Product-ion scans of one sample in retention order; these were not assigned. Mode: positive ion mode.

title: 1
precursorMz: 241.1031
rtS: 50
mzs: [99.043,137.098,151.115,163.107,176.032,182.049,194.077,198.848,207.136,226.115,241.106]
intensities: [16,29,19,17,13,11,13,16,22,34,100]

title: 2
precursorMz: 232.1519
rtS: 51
mzs: [85.031,99.033,132.104,173.070,179.079,181.086,199.097,204.049,212.939,213.044,216.160,232.149]
intensities: [36,29,41,24,19,24,36,25,24,24,15,100]

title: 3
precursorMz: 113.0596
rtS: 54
mzs: [113.060]
intensities: [100]

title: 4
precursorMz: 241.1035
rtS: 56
mzs: [113.059,125.072,155.107,163.069,165.045,168.008,195.107,198.053,210.074,223.169,225.154,241.103]
intensities: [20,23,21,13,22,23,25,20,16,13,23,100]

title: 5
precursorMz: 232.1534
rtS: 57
mzs: [79.053,85.953,86.082,94.061,113.061,186.117,186.166,188.116,197.076,197.116,198.084,199.093,215.092,232.150]
intensities: [60,70,67,85,90,67,80,72,62,77,70,62,82,100]

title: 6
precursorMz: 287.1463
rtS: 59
mzs: [97.065,113.059,141.094,155.117,197.105,207.067,208.094,212.076,213.157,230.082,235.140,243.078,250.045,271.117]
intensities: [17,100,12,13,19,13,19,15,18,41,13,12,16,13]

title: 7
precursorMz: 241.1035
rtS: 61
mzs: [97.067,122.990,137.057,177.133,181.083,199.084,205.077,207.141,223.165,223.205,231.014,233.086,237.009,241.104]
intensities: [26,20,15,23,18,16,15,22,23,20,15,20,18,100]

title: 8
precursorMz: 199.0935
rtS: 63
mzs: [93.070,99.047,101.059,119.077,121.067,124.050,153.097,159.949,181.118,181.166,182.983,183.072,199.091]
intensities: [17,24,23,17,30,20,23,15,18,24,38,19,100]

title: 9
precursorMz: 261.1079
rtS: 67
mzs: [109.065,113.060,125.099,129.065,166.055,169.191,201.121,209.148,216.104,227.129,227.165,233.052,243.156,261.109]
intensities: [26,21,23,23,32,24,22,28,22,24,22,20,25,100]

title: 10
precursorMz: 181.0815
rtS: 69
mzs: [97.970,123.115,125.056,127.073,131.980,133.021,135.944,140.073,156.138,157.975,159.964,163.095,179.113,181.080]
intensities: [52,56,60,62,58,69,58,50,50,60,98,54,62,100]

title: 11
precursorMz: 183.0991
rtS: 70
mzs: [95.045,97.968,99.043,109.069,121.064,139.076,141.958,156.141,159.968,164.062,164.100,167.068,167.091,183.099]
intensities: [25,17,22,16,16,24,20,22,35,22,21,17,20,100]

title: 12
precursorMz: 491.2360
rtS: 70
mzs: [105.019,167.050,188.072,205.064,205.096,207.104,222.111,224.107,263.129,274.069,281.179,283.123,409.151,430.238]
intensities: [22,21,100,28,24,23,28,20,21,21,27,21,23,21]

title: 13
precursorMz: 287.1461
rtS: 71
mzs: [85.032,111.079,113.061,114.060,114.086,114.951,125.056,169.084,197.094,212.077,247.049,253.185,269.159,270.028]
intensities: [19,12,100,15,20,14,14,23,12,19,20,15,19,14]

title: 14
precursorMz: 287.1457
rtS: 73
mzs: [113.060,114.062,157.088,170.080,180.039,205.060,244.122,259.062,270.140,285.127]
intensities: [100,16,12,11,9,7,14,15,12,11]

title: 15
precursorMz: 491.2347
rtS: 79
mzs: [146.058,188.070,189.085,199.061,205.096,205.136,206.102,235.081,251.097,261.107,267.124,296.136,303.066,360.124]
intensities: [20,100,20,39,71,20,20,25,23,21,20,22,20,31]

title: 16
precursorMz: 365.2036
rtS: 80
mzs: [132.087,146.062,159.082,160.097,167.076,188.044,188.069,188.114,189.075,205.096,206.099,207.100,212.094,306.095]
intensities: [20,16,17,17,21,23,100,19,31,89,40,26,19,17]

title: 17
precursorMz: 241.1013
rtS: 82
mzs: [83.049,99.043,105.072,117.090,129.088,135.068,139.090,165.081,182.081,214.144,223.056,229.113,241.105]
intensities: [25,33,17,22,14,10,18,19,25,14,13,21,100]

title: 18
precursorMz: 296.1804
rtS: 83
mzs: [111.079,124.096,139.049,140.052,167.145,183.066,183.098,183.136,184.102,184.153,208.994,219.141,279.129,280.042]
intensities: [12,12,39,14,13,15,100,14,25,15,12,13,16,16]

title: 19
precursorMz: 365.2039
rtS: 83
mzs: [136.072,143.099,146.061,167.067,180.093,183.097,188.071,205.096,207.058,231.080,251.107,285.076,302.147,347.134]
intensities: [14,13,13,14,14,20,100,59,14,16,23,14,14,15]

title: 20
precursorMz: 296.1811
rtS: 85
mzs: [93.069,116.076,136.077,143.104,143.133,158.080,183.099,184.103,215.092,217.077,220.139,273.051,279.100,280.275]
intensities: [9,11,13,11,13,16,100,19,10,10,12,15,13,11]

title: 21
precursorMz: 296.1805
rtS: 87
mzs: [109.069,114.092,118.064,135.001,136.137,164.031,183.025,183.099,184.099,186.093,191.081,232.110,255.945,259.061]
intensities: [9,15,9,8,12,8,8,100,15,9,8,8,9,9]

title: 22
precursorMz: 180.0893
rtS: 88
mzs: [90.945,109.100,110.068,125.098,126.098,151.958,162.081,171.086,173.056]
intensities: [38,51,42,64,38,58,100,67,56]

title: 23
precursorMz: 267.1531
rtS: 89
mzs: [95.086,136.062,143.106,167.106,183.103,188.073,197.009,204.108,217.070,233.155,245.109,249.094,251.172,267.155]
intensities: [12,19,14,15,15,13,12,11,19,11,17,12,14,100]

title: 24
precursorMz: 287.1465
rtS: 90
mzs: [113.059,114.060,114.092,140.099,155.095,163.109,182.153,188.877,191.098,196.083,246.067,252.165,260.030,269.136]
intensities: [100,11,9,7,7,8,10,11,9,20,8,9,8,7]

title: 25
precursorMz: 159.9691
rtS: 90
mzs: [97.067,113.963,114.090,127.075,131.973,133.085,141.058,141.090,142.100,143.999,151.069,159.968]
intensities: [20,13,23,22,18,17,22,100,25,28,13,48]

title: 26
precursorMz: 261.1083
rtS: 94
mzs: [95.084,104.050,113.059,149.095,150.056,151.071,169.087,207.101,225.137,233.066,238.043,243.084,245.078,261.109]
intensities: [21,28,22,23,18,18,20,23,23,17,20,17,21,100]

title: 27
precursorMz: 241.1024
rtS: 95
mzs: [93.070,101.061,121.027,125.059,143.107,147.079,154.085,181.048,181.083,181.134,182.121,207.084,223.053,241.106]
intensities: [20,26,21,37,21,24,28,24,38,23,29,20,21,100]

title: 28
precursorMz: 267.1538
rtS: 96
mzs: [97.962,121.064,143.068,162.071,188.153,199.058,207.094,209.083,223.205,249.044,249.117,250.142,251.161,267.154]
intensities: [26,23,22,30,34,31,25,26,24,19,19,28,34,100]

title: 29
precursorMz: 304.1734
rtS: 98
mzs: [88.953,91.038,113.060,157.070,174.056,182.126,182.882,197.060,219.008,227.032,267.078,283.002,285.079,302.174]
intensities: [12,12,100,25,14,11,14,16,12,16,13,13,17,13]

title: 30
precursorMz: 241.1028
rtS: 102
mzs: [95.088,113.059,125.099,155.060,176.953,183.096,201.007,207.032,207.066,208.948,217.033,219.038,233.061,241.106]
intensities: [25,20,23,31,19,22,26,26,28,19,24,33,25,100]

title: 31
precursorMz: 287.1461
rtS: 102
mzs: [113.059,114.065,114.090,157.090,183.096,189.091,189.129,193.077,205.037,217.103,218.120,227.125,230.055,285.130]
intensities: [100,10,18,10,13,13,20,11,18,11,11,18,16,10]

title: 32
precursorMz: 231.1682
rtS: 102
mzs: [87.099,95.061,132.097,167.070,168.076,169.084,170.119,173.096,177.170,183.978,193.088,213.116,218.046,231.167]
intensities: [19,25,31,20,27,35,19,21,22,24,22,20,24,100]

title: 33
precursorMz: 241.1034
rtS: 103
mzs: [89.060,137.114,155.070,167.076,173.075,180.063,181.046,181.080,188.153,199.058,223.099,237.009,239.147,241.101]
intensities: [26,24,24,23,24,29,37,26,30,22,22,26,24,100]

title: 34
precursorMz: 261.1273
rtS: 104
mzs: [98.974,100.931,109.103,144.102,155.107,162.046,207.141,225.146,227.168,235.087,241.039,242.141,243.165,245.050]
intensities: [82,66,71,58,61,82,68,71,63,58,100,74,76,61]

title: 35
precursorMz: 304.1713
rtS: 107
mzs: [113.058,114.065,137.059,173.091,173.138,175.120,184.075,189.083,200.105,226.145,269.035,285.198,287.151,288.192]
intensities: [100,36,32,21,20,31,19,19,24,16,17,17,30,16]

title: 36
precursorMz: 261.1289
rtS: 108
mzs: [121.062,122.033,127.069,129.120,139.045,150.130,201.022,207.142,219.059,227.130,228.132,243.053,243.106,261.127]
intensities: [8,11,10,10,8,9,9,9,9,9,8,8,9,100]

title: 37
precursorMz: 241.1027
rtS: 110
mzs: [85.061,113.095,123.117,143.075,155.071,159.091,179.081,181.044,183.112,195.127,207.103,214.987,225.071,241.104]
intensities: [21,22,35,32,60,34,31,37,23,31,24,23,49,100]

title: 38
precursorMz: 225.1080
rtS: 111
mzs: [99.081,127.073,131.971,149.139,171.121,174.080,183.063,184.107,191.101,206.185,207.135,209.129,212.986,225.106]
intensities: [14,19,19,23,12,13,17,13,15,15,14,12,13,100]

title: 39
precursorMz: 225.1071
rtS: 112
mzs: [105.074,127.109,137.096,140.106,151.113,169.105,183.096,204.032,204.066,207.041,209.154,217.039,223.113,225.107]
intensities: [12,13,18,12,12,14,11,13,13,11,16,12,18,100]

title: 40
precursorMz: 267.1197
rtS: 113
mzs: [109.095,120.081,126.045,146.114,147.113,182.063,183.055,217.054,221.139,230.086,249.101,249.123,250.991,267.122]
intensities: [35,29,26,37,30,30,30,38,30,29,25,30,29,100]

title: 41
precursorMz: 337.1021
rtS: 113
mzs: [99.042,129.104,181.082,223.095,225.112,241.101,247.134,257.197,262.139,278.129,307.170,319.126,335.100,337.100]
intensities: [21,17,23,21,24,17,18,16,27,16,18,16,17,100]

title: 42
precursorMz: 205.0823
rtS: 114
mzs: [131.078,141.086,146.062,147.042,148.064,149.098,165.038,169.090,181.950,184.075,185.025,205.081]
intensities: [19,27,23,20,17,33,35,28,26,30,32,100]

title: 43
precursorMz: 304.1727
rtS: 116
mzs: [84.093,113.058,114.065,116.071,147.079,180.007,201.115,225.069,259.174,268.092,269.172,275.102,285.086,299.073]
intensities: [14,100,17,12,11,11,11,14,12,11,14,11,19,15]

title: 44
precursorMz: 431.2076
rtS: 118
mzs: [111.080,130.051,173.055,183.042,201.056,233.079,257.149,258.155,269.119,275.157,276.144,329.115,373.104,416.121]
intensities: [42,17,18,33,12,17,100,25,14,56,14,29,29,14]

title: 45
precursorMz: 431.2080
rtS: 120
mzs: [111.082,130.050,147.073,201.054,219.065,239.135,257.148,258.153,269.083,269.119,275.159,310.104,329.115,373.101]
intensities: [16,40,19,18,15,16,100,16,14,14,41,19,18,14]

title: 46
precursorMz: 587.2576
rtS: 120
mzs: [161.063,169.040,207.070,215.024,245.081,297.112,297.141,311.151,313.080,313.116,314.113,315.111,457.097,501.178]
intensities: [25,23,30,31,24,25,37,59,29,100,41,24,25,28]

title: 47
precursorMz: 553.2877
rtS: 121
mzs: [111.081,130.049,147.076,162.023,240.124,257.149,258.149,262.107,275.159,276.162,279.136,280.140,281.129,297.145]
intensities: [12,17,14,35,11,78,32,36,100,40,97,18,19,35]

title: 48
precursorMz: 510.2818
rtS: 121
mzs: [111.065,111.082,166.019,182.022,235.057,240.126,241.060,257.151,258.154,275.162,297.141,298.141,311.165,365.187]
intensities: [24,45,24,27,24,30,30,65,32,100,60,29,26,24]

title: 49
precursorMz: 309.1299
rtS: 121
mzs: [99.051,111.077,121.066,174.135,176.016,228.999,249.138,257.065,261.152,290.101,291.191,291.249,301.859,309.128]
intensities: [10,10,12,8,15,12,8,11,6,11,7,7,14,100]

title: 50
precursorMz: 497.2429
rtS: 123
mzs: [123.048,193.088,197.078,199.106,211.068,241.141,249.104,267.140,297.143,299.142,300.143,403.107,437.168,483.211]
intensities: [28,27,37,26,28,33,41,35,100,42,34,28,34,33]

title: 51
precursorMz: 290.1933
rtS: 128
mzs: [85.030,95.047,112.083,123.045,129.090,139.038,187.098,205.077,211.098,215.154,225.006,244.157,272.173,290.198]
intensities: [15,16,17,14,14,27,17,13,13,14,14,14,16,100]

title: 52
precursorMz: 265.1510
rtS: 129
mzs: [91.056,121.040,128.067,147.964,166.087,173.041,189.088,205.051,205.083,206.171,228.123,249.149,263.097,265.150]
intensities: [21,21,17,26,47,26,18,18,56,17,19,57,25,100]

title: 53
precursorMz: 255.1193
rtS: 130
mzs: [91.054,109.101,117.068,135.080,159.076,163.076,169.051,177.101,183.063,186.088,211.049,219.097,239.116,255.122]
intensities: [28,25,21,29,19,38,32,28,23,22,32,20,22,100]

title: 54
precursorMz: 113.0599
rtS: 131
mzs: [113.025,113.061]
intensities: [49,100]

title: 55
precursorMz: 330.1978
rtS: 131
mzs: [123.120,137.056,148.058,149.060,158.090,167.112,171.100,174.995,195.108,215.136,227.152,274.052,312.156,330.203]
intensities: [38,48,36,54,36,36,44,37,38,52,36,49,74,100]

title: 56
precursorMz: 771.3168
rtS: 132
mzs: [97.100,162.022,179.048,180.052,181.043,293.152,294.155,295.151]
intensities: [4,13,64,4,6,100,16,3]

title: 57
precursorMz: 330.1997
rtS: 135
mzs: [114.090,132.099,137.059,143.068,143.109,147.079,149.039,167.072,196.052,197.126,202.048,228.138,288.104,330.202]
intensities: [16,15,26,16,16,16,16,27,16,19,17,18,18,100]

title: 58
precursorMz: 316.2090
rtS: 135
mzs: [149.057,178.057,182.055,185.078,193.049,194.058,195.056,197.079,209.079,210.083,221.078,227.090,263.091,281.101]
intensities: [29,39,34,27,31,74,25,82,88,34,31,100,36,59]

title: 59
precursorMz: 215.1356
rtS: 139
mzs: [85.040,96.091,109.100,111.080,129.088,137.099,154.122,155.108,163.110,166.084,172.138,197.077,199.098,215.135]
intensities: [12,8,9,10,13,12,14,24,11,10,11,9,9,100]

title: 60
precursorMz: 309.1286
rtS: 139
mzs: [117.103,139.048,162.022,179.050,191.071,211.075,228.147,232.135,251.145,253.093,267.056,292.116,307.136,309.131]
intensities: [8,8,17,8,9,11,8,8,11,14,9,9,17,100]

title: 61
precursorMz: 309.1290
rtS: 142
mzs: [95.088,121.036,139.052,140.055,148.076,196.050,202.108,221.083,227.138,263.137,266.116,267.075,307.140,309.131]
intensities: [10,8,9,11,8,9,9,8,8,9,8,9,8,100]

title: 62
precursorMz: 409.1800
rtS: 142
mzs: [167.107,189.075,197.111,201.011,253.169,289.062,315.084,327.138,381.105,389.203,390.131,393.195,406.674,409.182]
intensities: [9,12,13,11,11,10,9,10,10,11,11,11,11,100]

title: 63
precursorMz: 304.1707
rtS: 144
mzs: [111.115,113.061,114.055,120.079,133.058,153.110,167.038,221.122,249.102,261.098,265.123,265.159,273.012,288.169]
intensities: [13,100,14,15,14,22,12,15,15,13,13,15,13,16]

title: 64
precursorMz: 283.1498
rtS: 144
mzs: [99.041,109.067,119.079,123.071,141.089,163.080,179.108,201.127,231.140,243.136,256.131,265.143,267.162,283.153]
intensities: [15,14,14,17,15,18,14,18,14,14,16,24,15,100]

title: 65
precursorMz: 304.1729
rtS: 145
mzs: [113.059,122.103,123.113,141.056,148.032,151.076,159.111,228.120,231.141,252.134,253.134,265.155,275.115,287.123]
intensities: [100,17,21,16,16,16,18,16,20,19,16,19,16,16]

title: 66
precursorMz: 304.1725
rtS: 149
mzs: [109.109,113.061,149.056,159.089,160.090,193.083,195.067,207.140,227.039,233.195,245.082,286.114,286.178,287.142]
intensities: [24,100,15,16,19,21,18,17,16,15,15,15,18,15]

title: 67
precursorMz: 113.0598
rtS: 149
mzs: [79.052,113.060]
intensities: [53,100]

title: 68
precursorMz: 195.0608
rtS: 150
mzs: [83.050,101.059,121.036,133.101,137.094,138.101,139.027,166.081,172.989,177.083,178.131,179.072,195.059]
intensities: [21,21,21,13,14,17,16,18,14,22,18,21,100]

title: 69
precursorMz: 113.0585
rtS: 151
mzs: [113.023,113.060]
intensities: [100,88]

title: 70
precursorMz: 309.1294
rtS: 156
mzs: [87.048,99.053,108.098,130.120,135.080,136.065,154.122,215.154,255.154,273.176,291.199,307.113,307.165,309.131]
intensities: [10,9,9,8,10,9,13,10,8,8,8,8,9,100]

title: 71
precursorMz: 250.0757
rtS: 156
mzs: [80.057,99.035,107.048,115.038,133.048,133.087,149.064,163.021,182.995,190.073,193.061,209.115,220.060,250.077]
intensities: [25,24,48,32,25,26,26,25,27,31,55,23,26,100]

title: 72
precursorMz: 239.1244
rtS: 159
mzs: [111.080,135.081,141.091,143.052,149.095,163.076,176.117,177.019,183.104,193.088,205.105,207.094,209.077,239.124]
intensities: [7,10,7,7,10,9,8,9,7,7,9,9,8,100]

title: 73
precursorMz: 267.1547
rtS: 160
mzs: [99.041,116.019,123.047,144.104,179.140,207.089,221.160,231.101,231.180,240.162,249.176,250.147,257.116,267.153]
intensities: [12,12,14,11,12,10,11,16,10,13,11,11,13,100]

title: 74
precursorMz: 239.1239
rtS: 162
mzs: [99.043,106.040,109.120,111.031,123.080,125.099,133.060,135.080,140.980,145.101,151.042,205.148,222.121,239.127]
intensities: [11,13,15,14,11,12,11,11,12,13,13,14,17,100]

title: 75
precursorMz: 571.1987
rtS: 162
mzs: [181.050,182.048,199.058,207.061,241.068,259.101,325.089,325.165,327.178,337.075,337.126,343.097,344.113,443.236]
intensities: [100,23,11,11,12,15,18,17,12,11,22,20,11,10]

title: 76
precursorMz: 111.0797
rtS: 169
mzs: [111.081,111.111,111.258]
intensities: [100,15,7]

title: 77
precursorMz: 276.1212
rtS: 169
mzs: [91.057,105.070,111.082,134.011,142.015,158.058,169.061,181.048,217.150,245.057,251.103,252.086,269.121,270.120]
intensities: [15,15,100,14,14,13,35,20,13,18,19,14,32,23]

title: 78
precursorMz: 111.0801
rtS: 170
mzs: [90.526,111.082]
intensities: [12,100]

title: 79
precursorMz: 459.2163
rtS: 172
mzs: [84.041,145.051,171.089,181.048,207.132,233.076,239.067,241.103,241.243,242.090,242.111,289.102,308.113,341.123]
intensities: [17,16,20,60,16,27,16,100,17,22,21,17,26,20]

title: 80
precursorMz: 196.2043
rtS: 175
mzs: [114.127,114.152,125.097,137.036,137.059,153.088,159.051,177.147,178.060,178.089,179.105,196.205]
intensities: [13,11,10,6,12,8,15,11,18,8,11,100]

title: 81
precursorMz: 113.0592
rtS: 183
mzs: [113.060,113.154]
intensities: [100,3]

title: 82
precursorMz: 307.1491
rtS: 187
mzs: [99.053,118.080,137.095,138.101,151.086,173.059,200.083,234.115,235.130,248.137,270.136,271.187,305.136,307.152]
intensities: [5,5,5,5,5,6,5,5,6,6,6,5,8,100]

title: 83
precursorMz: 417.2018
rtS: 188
mzs: [167.070,205.084,247.093,263.103,303.101,315.085,330.108,331.114,351.124,369.137,383.147,401.160,402.165,417.206]
intensities: [44,49,29,26,81,51,78,34,22,23,68,100,29,66]

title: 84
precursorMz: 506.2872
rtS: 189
mzs: [128.142,130.086,131.066,163.072,167.139,168.143,181.048,185.164,265.138,269.174,270.179,289.156,320.152,506.289]
intensities: [20,14,15,23,15,12,34,14,25,36,14,15,15,100]

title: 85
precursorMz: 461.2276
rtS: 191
mzs: [118.077,130.088,162.124,175.113,177.091,183.102,183.112,192.019,193.121,211.131,265.180,273.114,443.225,461.230]
intensities: [15,16,14,19,14,14,18,14,18,23,29,15,26,100]

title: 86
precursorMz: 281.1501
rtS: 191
mzs: [107.044,113.060,134.998,156.048,165.048,177.096,178.009,179.078,190.073,228.147,237.153,265.139,265.213,268.065]
intensities: [54,100,56,63,52,59,52,61,61,69,54,63,70,63]

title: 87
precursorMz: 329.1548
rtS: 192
mzs: [195.109,205.048,211.074,245.184,248.080,253.084,257.100,293.171,295.189,306.116,311.128,327.141,327.203,329.157]
intensities: [4,5,10,5,5,10,7,7,6,5,12,5,8,100]

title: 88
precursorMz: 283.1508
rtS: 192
mzs: [95.037,101.061,125.036,142.067,153.088,172.075,180.047,187.108,189.096,224.137,265.146,265.170,267.185,283.149]
intensities: [13,12,13,13,11,16,11,12,13,12,14,13,12,100]

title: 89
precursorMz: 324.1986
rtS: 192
mzs: [109.063,113.060,114.064,123.051,133.082,167.108,205.119,225.110,305.162,307.141,307.178,316.099,322.191,322.665]
intensities: [29,100,26,21,24,23,21,22,36,20,33,23,33,27]

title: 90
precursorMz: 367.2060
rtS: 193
mzs: [139.052,163.104,181.085,195.097,223.130,235.130,238.104,246.114,291.156,308.147,335.157,347.204,349.224,367.207]
intensities: [20,19,17,31,17,19,17,17,17,17,19,17,17,100]

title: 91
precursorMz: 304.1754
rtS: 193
mzs: [109.032,113.059,113.078,137.096,155.069,185.038,193.118,222.004,249.187,257.157,270.090,283.135,285.167,285.206]
intensities: [32,100,23,36,23,27,25,27,28,24,25,26,31,37]

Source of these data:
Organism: Homo sapiens
Acquired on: maXis
Clinical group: healthy
Material: skin swab, armpit
Method: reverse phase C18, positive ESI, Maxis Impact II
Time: Week 3
Study: Lululemon clothes study
